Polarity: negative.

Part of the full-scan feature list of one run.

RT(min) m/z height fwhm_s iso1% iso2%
4.85 965.327 6.4e1 5 - -
4.86 565.191 5.8e1 4 - -
4.86 168.834 8.5e0 5 - -
4.87 898.116 6.4e1 3 - -
4.87 199.097 5.2e1 2 - -
4.87 195.065 4.8e1 6 - -
4.87 155.106 4.5e1 3 - -
4.87 844.208 1.3e1 3 - -
4.88 421.993 6.2e1 8 - -
4.88 195.062 3.8e1 8 - -
4.89 740.062 5.8e1 3 - -
4.89 116.926 5.1e1 15 - -
4.89 1468.158 2.1e1 3 - -
4.89 170.833 1.9e1 4 - -
4.90 1042.198 4.7e1 3 - -
4.90 433.112 3.7e1 5 - -
4.90 780.040 3.0e1 5 - -
4.90 831.976 2.6e1 5 - -
4.90 1078.139 2.4e1 2 - -
4.90 1253.433 2.4e1 3 79 -
4.90 121.028 2.1e1 5 - -
4.90 467.933 1.6e1 4 - -
4.90 115.918 1.5e1 4 - -
4.90 1055.183 1.1e1 3 - -
4.90 748.054 6.6e1 4 71 -
4.90 1058.179 4.2e1 4 - -
4.90 355.059 3.1e1 3 - -
4.90 135.042 3.1e1 3 - -
4.90 1110.094 1.9e1 9 - -
4.90 478.061 1.8e1 7 - -
4.90 1111.135 1.8e1 5 - -
4.90 767.304 1.5e1 5 - -
4.90 174.828 9.1e0 5 - -
4.91 768.039 7.2e1 8 - -
4.91 1041.177 6.7e1 5 - -
4.91 207.029 6.5e1 5 - -
4.91 238.052 4.5e1 3 - -
4.91 716.037 3.0e1 3 - -
4.91 504.142 2.4e1 3 - -
4.91 428.965 2.4e1 8 - -
4.91 663.127 2.3e1 3 - -
4.91 1437.193 1.9e1 4 - -
4.91 700.120 1.9e1 7 - -
4.91 1099.104 1.0e1 4 - -
4.92 823.288 3.6e1 7 - -
4.93 116.929 4.6e1 5 - -
4.93 823.307 3.6e1 5 - -
4.93 770.030 3.2e1 6 - -
4.93 442.959 2.4e1 3 - -
4.93 1079.121 2.4e1 5 - -
4.93 601.098 1.3e1 4 - -
4.94 768.029 6.9e1 5 - -
4.94 447.125 4.7e1 4 - -
4.94 699.121 3.5e1 4 - -
4.95 446.108 6.8e1 5 - -
4.95 455.033 4.4e1 4 - -
4.95 753.224 4.2e1 4 - -
4.95 579.125 2.7e1 6 - -
4.95 519.133 1.7e1 6 - -
4.96 446.115 5.5e1 7 - -
4.96 763.290 4.3e1 3 - -
4.96 356.093 3.6e1 4 - -
4.96 947.263 2.0e1 3 - -
4.96 102.948 1.2e1 2 - -
4.96 945.255 7.1e1 4 - -
4.96 715.089 1.8e1 4 - -
4.96 774.053 1.5e1 7 - -
4.97 143.951 3.8e1 5 - -
4.97 177.911 8.6e0 3 - -
4.98 1103.345 3.4e1 3 50 -
4.98 1286.336 2.8e1 5 48 -
4.98 135.044 2.6e1 4 - -
4.98 166.057 2.4e1 4 - -
4.98 525.001 1.7e1 7 - -
4.98 1057.168 1.7e1 5 - -
4.98 121.030 1.3e1 4 - -
4.99 134.018 6.1e1 6 - -
4.99 665.135 5.6e1 4 - -
4.99 1125.046 5.3e1 4 - -
4.99 1073.122 4.5e1 3 - -
4.99 1071.121 4.2e1 4 - -
4.99 716.020 3.8e1 4 - -
4.99 187.939 3.3e1 6 - -
4.99 1095.118 1.7e1 5 - -
4.99 448.129 1.2e1 4 - -
4.99 1464.104 1.2e1 5 - -
5.00 338.059 4.7e1 3 - -
5.00 499.908 4.4e1 4 - -
5.00 455.025 3.4e1 4 - -
5.00 699.111 2.8e1 6 - -
5.00 802.978 2.7e1 3 - -
5.00 467.923 2.6e1 3 - -
5.00 696.164 2.0e1 5 - -
5.01 1172.216 6.9e1 4 61 -
5.01 518.134 3.4e1 3 - -
5.01 150.026 2.1e1 2 - -
5.01 959.334 1.8e1 6 - -
5.01 781.321 2.8e1 4 - -
5.01 372.042 2.7e1 17 - -
5.01 766.009 2.3e1 3 - -
5.01 309.096 1.7e1 2 - -
5.01 221.896 1.6e1 3 - -
5.01 687.078 1.2e1 4 - -
5.01 601.216 1.2e1 4 - -
5.02 730.242 1.4e1 6 - -
5.03 170.834 1.6e1 5 - -
5.03 824.300 1.2e1 3 - -
5.04 592.990 5.8e1 5 - -
5.04 845.257 2.6e1 7 - -
5.04 503.146 1.3e1 4 - -
5.04 616.220 1.2e1 4 - -
5.05 469.192 1.4e1 4 - -
5.07 498.157 5.2e1 3 - -
5.07 729.228 3.3e1 4 - -
5.07 505.130 2.8e1 4 - -
5.07 618.092 5.3e1 4 - -
5.07 754.230 1.7e1 6 - -
5.08 347.163 1.2e1 4 - -
5.09 779.303 3.5e1 5 - -
5.09 163.039 2.2e1 4 - -
5.09 117.931 6.7e0 4 - -
5.10 119.048 5.6e1 4 - -
5.10 428.098 1.6e1 4 - -
5.10 784.134 1.1e1 5 - -
5.11 617.256 2.8e1 6 - -
5.11 807.291 2.1e1 4 - -
5.11 102.951 1.2e1 8 - -
5.11 195.068 9.9e0 4 - -
5.12 189.014 1.6e1 3 - -
5.12 168.837 1.2e1 7 - -
5.12 645.218 1.0e1 4 - -
5.12 515.021 4.8e1 4 - -
5.12 797.301 2.8e1 5 - -
5.13 409.186 2.7e1 4 - -
5.14 137.008 5.6e1 108 - -
5.14 427.189 2.4e1 3 - -
5.14 792.276 1.7e1 2 - -
5.14 170.830 1.7e1 5 - -
5.15 415.201 7.2e1 3 - -
5.15 853.318 9.3e0 4 - -
5.17 799.205 4.6e1 4 - -
5.17 271.143 1.5e1 4 - -
5.18 164.043 2.4e1 5 - -
5.18 429.161 1.7e1 3 - -
5.18 103.918 7.1e0 4 - -
5.18 102.947 2.4e1 10 - -
5.18 825.289 1.4e1 3 - -
5.19 515.149 6.1e1 3 - -
5.19 632.078 3.7e1 3 - -
5.19 434.045 1.6e1 2 - -
5.19 115.919 1.0e1 11 - -
5.20 805.278 1.2e1 5 - -
5.20 792.237 9.9e0 3 - -
5.20 757.245 9.1e0 6 - -
5.21 371.111 6.5e1 5 - -
5.21 577.149 2.0e1 5 - -
5.21 372.033 1.4e1 6 - -
5.22 823.294 2.1e1 4 - -
5.22 161.041 1.4e1 8 - -
5.23 649.235 1.6e1 4 - -
5.23 745.238 8.1e0 4 - -
5.23 825.315 1.2e1 3 - -
5.24 494.076 2.3e1 6 - -
5.25 121.026 3.8e1 4 - -
5.26 847.222 1.1e1 3 - -
5.27 174.830 1.5e1 5 - -
5.27 183.013 1.4e1 5 - -
5.27 732.221 1.1e1 4 - -
5.28 542.051 2.8e1 4 - -
5.28 372.041 2.0e1 3 - -
5.28 559.001 1.6e1 3 - -
5.29 763.280 4.5e1 4 - -
5.29 414.089 3.8e1 4 - -
5.29 533.006 3.7e1 4 - -
5.29 133.012 2.4e1 9 - -
5.29 776.233 1.6e1 4 - -
5.29 922.299 1.1e1 2 - -
5.29 119.047 1.0e1 3 - -
5.29 435.047 1.0e1 3 - -
5.29 745.297 5.1e1 7 - -
5.29 576.999 3.1e1 5 - -
5.29 464.561 8.1e0 4 - -
5.30 532.056 3.4e1 3 - -
5.30 633.262 1.4e1 5 - -
5.30 680.135 8.1e0 4 - -
5.31 781.287 6.8e1 6 51 -
5.31 179.108 1.3e1 4 - -
5.32 634.044 1.8e1 3 - -
5.32 589.063 1.2e1 4 - -
5.33 224.056 1.3e1 4 - -
5.34 746.290 2.5e1 3 - -
5.34 759.256 6.8e1 4 - -
5.34 777.326 6.6e1 5 - -
5.34 875.250 3.2e1 3 - -
5.34 798.296 1.7e1 4 - -
5.34 558.210 1.4e1 3 - -
5.34 164.042 1.4e1 4 - -
5.34 503.159 1.3e1 4 - -
5.34 794.284 9.1e0 4 - -
5.35 843.258 8.1e0 4 - -
